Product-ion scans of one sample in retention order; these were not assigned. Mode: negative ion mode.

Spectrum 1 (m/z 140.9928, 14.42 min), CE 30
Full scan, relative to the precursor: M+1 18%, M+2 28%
52.458 22
62.337 21
70.374 100
89.202 23
131.935 22

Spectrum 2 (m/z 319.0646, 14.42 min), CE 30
68.037 8
72.950 8
130.017 21
131.012 17
144.031 9
145.029 12
173.027 39
174.024 100
175.019 42
187.043 20
188.040 54
189.036 26
194.986 9
214.994 21
232.982 16
238.992 14
245.023 9
254.987 11
257.050 14
275.057 11
276.055 28
278.987 60
287.040 21
288.034 20
290.987 14
298.993 42
300.059 12
301.056 54
302.051 32

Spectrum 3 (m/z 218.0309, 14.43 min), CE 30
86.009 3
87.005 7
144.032 2
145.028 1
172.027 6
173.025 7
200.019 2
201.016 1
218.031 100

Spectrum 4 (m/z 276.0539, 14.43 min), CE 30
129.020 8
130.017 74
131.012 100
144.031 35
145.028 47
192.990 6
231.052 5
232.047 29
233.042 16
244.029 5
258.045 8
276.055 10

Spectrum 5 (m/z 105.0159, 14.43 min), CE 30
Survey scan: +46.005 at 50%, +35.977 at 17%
63.599 95
71.250 85
74.338 85
101.335 100

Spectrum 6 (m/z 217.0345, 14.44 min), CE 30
86.008 6
87.005 7
99.924 1
130.017 1
143.036 1
144.032 3
171.031 3
172.027 10
176.997 1
197.003 1
199.022 2
200.019 3
217.033 100

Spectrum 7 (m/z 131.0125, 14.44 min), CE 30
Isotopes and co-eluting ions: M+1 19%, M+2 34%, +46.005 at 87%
71.648 83
95.714 56
131.012 100

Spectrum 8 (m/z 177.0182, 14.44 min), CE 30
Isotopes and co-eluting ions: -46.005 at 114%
92.995 91
94.075 10
113.001 100
130.017 10
131.014 40
132.012 68
146.959 11
177.017 31

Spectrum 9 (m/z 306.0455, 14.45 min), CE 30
130.017 14
131.012 21
173.027 13
174.024 96
175.019 100
218.031 6
244.026 10
245.023 6
261.044 5
262.038 17
263.034 9
266.987 14
287.040 24
288.034 68
289.033 24

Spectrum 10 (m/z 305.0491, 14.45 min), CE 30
129.020 5
130.017 17
131.012 12
145.029 6
173.027 39
174.024 100
175.019 44
216.990 5
218.031 4
220.983 5
243.030 9
244.030 9
244.983 9
261.044 13
262.038 15
264.988 9
284.998 5
286.042 12
287.039 56
288.034 43

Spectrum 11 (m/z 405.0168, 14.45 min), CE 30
403.982 12
404.985 100
722.220 12
846.681 12
905.239 12
1243.542 15

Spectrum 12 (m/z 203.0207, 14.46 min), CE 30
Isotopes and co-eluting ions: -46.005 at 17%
129.020 7
130.017 18
157.015 33
158.011 100

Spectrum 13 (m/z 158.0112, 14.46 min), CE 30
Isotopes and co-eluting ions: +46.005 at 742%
92.994 4
102.987 6
114.987 7
129.020 7
130.015 93
131.012 100
158.011 28

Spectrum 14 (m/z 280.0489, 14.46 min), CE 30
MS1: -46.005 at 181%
96.958 9
112.985 12
130.017 56
131.012 100
148.026 36
149.024 56
171.138 50
178.877 11
217.036 27
218.031 75
219.027 59
238.992 12
240.988 17
242.912 9
248.004 11

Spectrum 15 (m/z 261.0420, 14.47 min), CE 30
129.020 27
130.017 100
131.012 57
217.033 18
218.031 26
243.031 10
244.026 8
261.044 11

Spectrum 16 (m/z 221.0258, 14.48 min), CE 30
89.003 6
92.995 4
103.919 6
131.012 6
145.029 7
154.992 7
174.024 34
175.019 100
176.018 5

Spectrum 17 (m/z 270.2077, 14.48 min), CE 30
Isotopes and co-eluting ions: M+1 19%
186.999 1
204.988 1
209.191 18
210.193 1
210.999 2
226.219 2
231.008 1
252.198 3
253.181 28
254.185 2
270.207 100

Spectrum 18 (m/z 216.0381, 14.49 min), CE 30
60.000 1
85.013 3
86.008 11
87.005 5
133.009 2
143.035 3
152.996 2
156.991 1
171.031 9
194.986 2
197.003 2
198.027 2
199.023 6
216.039 100

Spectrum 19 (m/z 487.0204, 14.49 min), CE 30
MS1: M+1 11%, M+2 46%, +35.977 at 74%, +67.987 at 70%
72.953 11
113.111 14
121.009 11
150.959 13
266.988 15
302.989 27
316.982 23
322.990 100
340.982 30
342.998 80
358.984 19
360.992 13
363.004 22
366.992 18
368.981 13
386.993 28
406.979 36
426.977 58
446.993 39
466.992 22

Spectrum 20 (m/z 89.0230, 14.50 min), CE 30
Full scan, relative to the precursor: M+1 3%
51.283 7
70.168 7
89.023 100

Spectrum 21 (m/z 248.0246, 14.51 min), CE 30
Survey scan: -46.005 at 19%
87.005 7
102.004 8
103.001 13
112.984 6
130.017 12
131.012 10
156.012 8
173.027 19
174.024 80
175.019 56
176.997 6
184.002 5
201.022 23
202.020 100
203.015 63
206.987 5
217.035 17
218.031 54
219.027 34
220.029 21
221.024 8
226.995 9
228.990 12
231.052 5

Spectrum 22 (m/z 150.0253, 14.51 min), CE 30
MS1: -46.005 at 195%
104.020 70
105.016 100
122.950 5
130.015 22
131.012 31

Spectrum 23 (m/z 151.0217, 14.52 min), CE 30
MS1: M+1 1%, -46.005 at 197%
70.949 6
104.020 14
105.016 100
130.017 8
131.012 28

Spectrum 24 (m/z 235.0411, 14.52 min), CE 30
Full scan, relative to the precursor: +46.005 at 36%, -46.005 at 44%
87.924 6
102.004 14
103.000 100
103.919 12
104.020 11
105.016 5
131.012 6
151.000 9
158.011 8
159.007 12
170.986 8
173.027 6
174.024 14
175.019 5
188.040 27
189.036 45
190.016 4
194.986 16
214.995 20
216.039 7
217.033 37
218.031 68
235.044 22

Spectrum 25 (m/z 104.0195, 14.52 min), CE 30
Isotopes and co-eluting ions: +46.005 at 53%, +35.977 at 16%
51.318 27
65.564 31
70.370 100
81.472 31
82.367 27
84.877 33

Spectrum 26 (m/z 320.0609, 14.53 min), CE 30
72.951 10
130.017 30
131.012 42
143.977 11
145.027 13
146.959 10
173.027 15
174.024 84
175.019 100
188.039 70
189.036 66
204.988 13
214.994 19
216.987 12
232.986 20
254.987 24
255.153 10
258.045 22
259.000 14
276.055 25
277.050 23
278.984 23
287.040 15
288.034 44
289.033 20
298.992 22
301.052 39
302.050 87
303.049 42

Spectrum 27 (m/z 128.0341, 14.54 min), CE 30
70.048 100
74.876 20
89.962 19
110.853 18
128.034 59

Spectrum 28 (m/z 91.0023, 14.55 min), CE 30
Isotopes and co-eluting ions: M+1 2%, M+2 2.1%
69.763 32
70.988 100
83.929 32

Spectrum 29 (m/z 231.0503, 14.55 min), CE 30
59.012 1
84.008 1
86.008 5
87.005 4
92.953 1
99.924 5
101.021 2
102.004 1
115.920 5
116.927 2
143.951 2
144.923 2
160.037 1
170.986 1
187.942 1
190.992 2
200.019 1
210.999 3
214.038 2
218.922 1
231.052 100

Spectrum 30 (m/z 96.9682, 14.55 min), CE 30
78.957 100
79.956 5

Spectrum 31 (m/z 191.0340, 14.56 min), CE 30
58.993 8
87.924 5
102.947 100
103.919 5
130.016 4
146.937 31

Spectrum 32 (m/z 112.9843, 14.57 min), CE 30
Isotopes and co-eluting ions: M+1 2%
68.994 100
70.455 8
112.985 5

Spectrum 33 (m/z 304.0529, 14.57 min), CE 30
78.958 6
93.034 5
129.020 15
130.017 15
131.012 9
137.004 5
144.031 11
145.029 7
154.992 8
172.030 13
173.027 100
174.024 86
175.019 20
181.006 5
185.060 17
216.990 10
220.983 7
243.031 22
244.983 12
257.046 5
258.045 11
259.079 8
260.047 10
261.092 39
261.986 5
264.992 13
282.978 9
285.044 8
286.042 41
287.039 72

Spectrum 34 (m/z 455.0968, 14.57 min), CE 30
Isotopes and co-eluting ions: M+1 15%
93.033 9
185.059 20
259.075 16
261.092 79
262.095 11
290.987 11
305.080 31
310.992 13
328.980 13
331.000 7
346.990 4
349.072 100
350.078 17
354.979 4
374.987 16
394.980 12
414.976 18
434.995 8

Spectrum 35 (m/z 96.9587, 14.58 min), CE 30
78.957 100
79.956 4
96.958 100

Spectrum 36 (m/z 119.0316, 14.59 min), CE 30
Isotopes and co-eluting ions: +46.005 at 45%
50.528 82
63.481 100

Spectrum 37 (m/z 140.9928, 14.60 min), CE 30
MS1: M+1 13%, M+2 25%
50.630 45
63.194 47
64.587 56
65.905 44
66.056 44
70.371 100
77.250 43
96.078 45
136.305 47

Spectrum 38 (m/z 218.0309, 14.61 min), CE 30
86.008 2
87.005 6
144.031 2
145.029 2
171.030 1
172.027 8
173.024 7
200.021 2
201.016 2
218.031 100

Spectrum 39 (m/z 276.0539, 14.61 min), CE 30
129.020 6
130.017 67
131.012 100
144.031 34
145.028 48
192.988 6
231.052 7
232.047 27
233.043 15
244.029 5
258.045 9
276.055 9

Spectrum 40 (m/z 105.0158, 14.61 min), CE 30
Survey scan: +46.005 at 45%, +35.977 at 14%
52.438 90
65.159 87
78.055 94
85.179 100

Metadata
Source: Homo sapiens
Mass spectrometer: Agilent 6545 QTOF
Run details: genotype: KDM2B knockdown (shKDM2B); extract: 80% methanol; strain: MDA-MB-231; material: breast cancer cells; chromatography: Reversed phase; Agilent InfityLab Poroshell 120 SB-C18 (100 x 2.1mm, 2.7um)
Study: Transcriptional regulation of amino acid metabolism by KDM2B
